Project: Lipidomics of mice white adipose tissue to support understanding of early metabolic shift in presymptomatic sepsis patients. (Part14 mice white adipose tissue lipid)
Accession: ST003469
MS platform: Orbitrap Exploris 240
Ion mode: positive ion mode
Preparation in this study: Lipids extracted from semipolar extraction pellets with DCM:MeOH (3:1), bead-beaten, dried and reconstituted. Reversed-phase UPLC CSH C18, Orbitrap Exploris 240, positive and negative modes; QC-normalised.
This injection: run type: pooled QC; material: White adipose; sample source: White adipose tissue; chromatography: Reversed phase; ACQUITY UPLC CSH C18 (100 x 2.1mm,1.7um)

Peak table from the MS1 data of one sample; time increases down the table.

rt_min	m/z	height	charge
0.54	221.170	3.5e6	-
0.54	241.215	1.9e6	2
0.54	441.332	1.4e6	1
0.54	265.196	1.2e6	-
0.55	768.537	3.3e6	1
0.55	521.335	2.5e6	-
0.55	362.759	2.3e6	2
0.55	256.850	2.1e6	3
0.55	235.185	1.3e6	-
0.55	469.363	1.2e6	1
0.55	219.712	9.0e5	-
0.55	315.204	8.6e5	-
0.55	406.785	6.9e5	2
0.57	302.196	3.9e6	1
0.57	346.222	2.8e6	-
0.57	629.401	1.2e6	-
0.57	520.333	9.8e5	-
0.57	239.248	9.2e5	-
0.57	564.360	8.5e5	-
0.57	293.191	6.6e5	-
0.58	388.254	1.3e6	-
0.58	432.280	1.2e6	-
0.58	476.307	1.1e6	-
0.58	327.201	7.4e5	-
0.59	526.361	4.9e6	-
0.62	227.450	3.6e6	-
0.64	367.269	3.2e6	-
0.66	583.378	3.2e6	-
0.68	713.422	7.1e6	1
0.68	384.296	1.8e6	-
0.70	344.207	2.7e6	-
0.70	498.804	2.4e6	-
0.72	613.352	6.3e6	1
0.72	267.001	5.7e6	-
0.72	299.062	3.0e6	-
0.72	268.999	2.4e6	-
0.73	308.028	1.3e6	-
0.74	619.284	3.7e6	-
0.74	277.107	2.4e6	-
0.74	477.380	2.3e6	-
0.74	587.312	1.9e6	-
0.75	502.316	7.9e6	1
0.75	299.121	7.8e6	1
0.75	867.371	7.3e6	1
0.75	851.398	5.3e6	1
0.75	516.332	4.4e6	-
0.75	219.095	3.3e6	-
0.75	441.208	1.9e6	-
0.75	472.290	1.8e6	-
0.75	297.134	1.5e6	-
0.75	279.123	1.2e6	-
0.75	202.073	7.9e5	-
0.76	446.253	4.9e6	1
0.76	473.264	3.5e6	-
0.76	736.354	3.1e6	1
0.76	585.338	1.9e6	-
0.76	483.249	1.7e6	-
0.76	514.297	1.5e6	-
0.76	500.301	1.5e6	-
0.76	297.106	1.1e6	-
0.77	996.602	1.5e6	-
0.77	325.027	1.4e6	-
0.79	228.268	1.9e6	-
0.79	498.804	1.3e6	-
0.79	530.311	1.3e6	-
0.80	499.304	1.6e6	-
0.80	458.289	9.5e5	-
0.81	429.227	7.8e5	-
0.83	390.219	4.0e6	1
0.83	219.187	2.8e6	-
0.83	214.253	1.8e6	1
0.83	436.149	1.7e6	1
0.83	288.290	1.1e6	-
0.83	413.073	1.1e6	1
0.84	373.081	2.2e6	1
0.85	472.307	9.9e5	1
0.86	283.030	8.0e5	-
0.87	245.111	6.4e6	1
0.87	452.322	8.3e5	1
0.88	470.290	4.2e6	1
0.88	567.364	1.6e6	1
0.88	414.228	1.2e6	1
0.88	748.542	9.6e5	1
0.88	332.120	6.7e5	1
0.88	792.568	6.5e5	1
0.89	297.082	7.9e6	-
0.89	299.062	5.6e6	1
0.89	506.267	4.4e6	1
0.89	225.043	4.2e6	-
0.89	433.178	3.5e6	1
0.89	224.062	3.3e6	1
0.89	225.060	2.3e6	-
0.89	281.051	1.8e6	-
0.89	298.082	1.7e6	-
0.89	315.093	1.3e6	1
0.89	640.393	1.2e6	2
0.89	299.078	1.0e6	1
0.89	227.022	1.0e6	-
0.89	248.059	9.6e5	-
0.89	337.075	9.4e5	-
0.89	399.045	9.1e5	1
0.89	450.204	8.8e5	1
0.90	210.087	3.2e6	1
0.90	266.150	3.2e6	1
0.90	704.515	1.4e6	1
0.91	660.489	1.7e6	1
0.92	616.463	2.0e6	1
0.93	572.437	2.1e6	1
0.93	447.099	1.7e6	-
0.93	350.173	6.5e5	1
0.95	528.410	2.1e6	1
0.95	518.324	1.7e6	1
0.95	224.128	8.7e5	-
0.97	484.384	1.9e6	1
0.97	323.219	1.5e6	1
0.97	301.237	1.1e6	1
0.97	806.583	7.0e5	1
0.98	440.358	1.8e6	-
0.98	302.305	8.6e5	1
0.99	762.557	1.1e6	1
0.99	448.100	7.1e5	-
1.00	568.340	4.0e6	1
1.00	429.089	1.6e6	1
1.00	718.531	1.6e6	1
1.01	674.505	1.9e6	1
1.01	442.295	1.2e6	1
1.01	372.311	9.1e5	1
1.01	325.236	7.2e5	1
1.02	850.543	1.3e6	1
1.02	293.211	6.4e5	1
1.03	630.479	2.1e6	1
1.04	526.293	1.6e6	-
1.04	510.168	1.3e6	1
1.04	487.092	8.4e5	-
1.04	359.029	7.7e5	-
1.05	544.340	7.3e6	1
1.05	586.452	2.3e6	1
1.05	494.324	2.3e6	1
1.05	357.049	2.1e6	1
1.05	355.284	1.1e6	-
1.07	542.426	2.4e6	1
1.07	301.076	1.4e6	-
1.07	209.102	8.9e5	-
1.08	207.032	5.1e6	-
1.08	226.042	4.6e6	1
1.08	322.078	3.9e6	1
1.08	406.138	3.8e6	1
1.08	227.040	3.7e6	-
1.08	250.038	3.3e6	-
1.08	302.057	3.0e6	-
1.08	229.001	2.4e6	-
1.08	393.105	2.3e6	-
1.08	229.019	1.5e6	-
1.08	249.059	1.2e6	-
1.08	397.098	9.1e5	-
1.08	252.017	9.0e5	-
1.08	209.012	8.9e5	-
1.08	303.055	7.9e5	-
1.08	658.474	7.5e5	-
1.08	339.093	7.0e5	-
1.08	251.004	6.4e5	-
1.09	427.068	8.3e6	1
1.09	282.050	7.3e6	-
1.09	283.047	5.6e6	1
1.09	341.109	3.2e6	1
1.09	283.031	3.1e6	1
1.09	203.086	2.6e6	-
1.09	473.064	1.5e6	1
1.09	396.332	1.5e6	-
1.09	228.022	1.3e6	-
1.09	267.036	1.2e6	-
1.09	420.154	1.0e6	-
1.09	285.010	9.1e5	-
1.09	267.000	8.7e5	-
1.09	227.450	8.2e5	-
1.09	208.032	7.8e5	-
1.09	455.101	7.3e5	-
1.09	478.177	6.9e5	-
1.10	498.400	2.3e6	1
1.10	502.293	2.0e6	-
1.10	448.185	1.7e6	1
1.10	403.248	9.6e5	-
1.10	233.190	6.8e5	-
1.11	335.279	1.3e6	-
1.11	620.359	1.3e6	-
1.11	564.295	1.2e6	-
1.11	874.092	9.0e5	1
1.11	316.321	6.8e5	-
1.12	454.374	2.3e6	1
1.12	570.421	7.8e5	-
1.13	410.348	1.7e6	1
1.13	424.342	1.4e6	-
1.13	732.547	6.8e5	-
1.13	478.293	6.4e5	-
1.14	291.253	9.5e5	-
1.14	688.521	7.0e5	-
1.15	530.288	7.9e5	1
1.16	644.494	8.0e5	1
1.16	366.321	6.2e5	-
1.17	400.415	2.1e6	1
